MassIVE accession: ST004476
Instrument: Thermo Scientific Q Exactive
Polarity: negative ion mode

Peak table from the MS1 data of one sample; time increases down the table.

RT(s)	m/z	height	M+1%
668	179.038	7.0e5	-
668	160.842	2.5e5	-
668	187.861	1.3e5	-
668	114.936	1.4e5	-
669	267.025	2.6e5	-
669	117.004	1.2e5	-
669	166.996	2.9e5	-
670	259.130	7.7e5	-
670	116.032	6.1e5	-
670	116.112	5.9e5	5
670	134.895	5.2e5	-
670	195.811	1.4e5	-
671	96.977	1.6e5	-
671	114.936	1.4e5	-
671	98.967	4.4e5	-
671	116.033	4.1e5	-
672	162.839	2.4e5	-
672	95.980	2.2e5	-
672	197.808	1.8e5	-
672	136.892	1.7e5	-
673	92.928	1.5e5	-
673	119.947	2.4e5	-
673	118.005	3.3e5	-
674	116.031	3.7e5	-
675	290.088	2.1e5	13
676	139.023	1.4e5	-
676	116.111	3.8e5	-
676	116.031	3.1e5	-
677	116.033	2.4e5	-
677	116.112	3.6e5	-
678	348.087	5.4e5	-
678	143.991	1.3e5	-
679	87.045	4.8e5	-
679	116.113	2.8e5	-
681	125.900	1.7e5	-
681	95.014	1.6e5	-
681	173.002	1.5e5	-
681	295.067	2.4e5	14
681	123.902	4.5e5	-
681	304.061	2.2e5	-
681	90.028	1.8e5	-
682	95.014	1.8e5	-
682	120.067	1.4e5	-
683	86.025	2.5e5	-
683	178.978	1.8e5	-
683	377.070	1.4e5	-
683	72.009	2.9e5	-
684	125.900	1.6e5	-
684	179.132	2.1e5	-
684	330.130	1.7e5	-
685	129.019	1.4e5	-
685	98.949	1.2e5	-
686	102.056	2.6e5	-
686	87.045	4.8e5	-
686	296.135	6.0e5	-
686	265.075	1.9e5	-
686	116.112	1.7e5	-
686	125.900	1.3e5	-
686	99.045	1.3e5	-
687	116.031	1.5e5	-
688	239.199	1.4e5	-
688	135.971	2.5e5	-
689	121.031	2.0e5	-
689	83.014	1.4e5	-
689	72.009	3.1e5	-
690	119.017	1.0e6	-
690	125.900	1.2e5	-
690	72.993	5.2e5	-
690	179.132	4.1e5	-
690	123.902	3.2e5	-
690	128.072	1.8e5	-
691	162.839	8.7e5	-
691	160.842	8.2e5	-
691	134.895	7.9e5	-
691	209.949	4.9e5	12
691	92.928	3.6e5	-
691	116.973	2.9e5	-
691	94.925	2.8e5	-
691	164.836	2.8e5	-
691	395.096	2.3e5	-
691	136.892	2.0e5	-
691	182.930	1.6e5	-
691	187.861	1.6e5	-
692	106.041	7.5e5	-
692	83.014	1.6e5	-
692	179.132	5.2e5	7
692	178.978	4.6e5	-
692	238.956	2.1e5	-
692	239.193	2.1e5	-
692	89.051	1.3e5	-
692	88.997	1.3e5	-
693	115.004	2.8e5	-
693	83.014	1.5e5	-
693	101.061	6.7e5	-
694	87.045	5.0e5	6
694	214.932	2.0e5	-
694	92.928	2.0e5	-
694	162.839	1.8e5	-
694	160.842	1.8e5	-
695	178.980	6.0e5	-
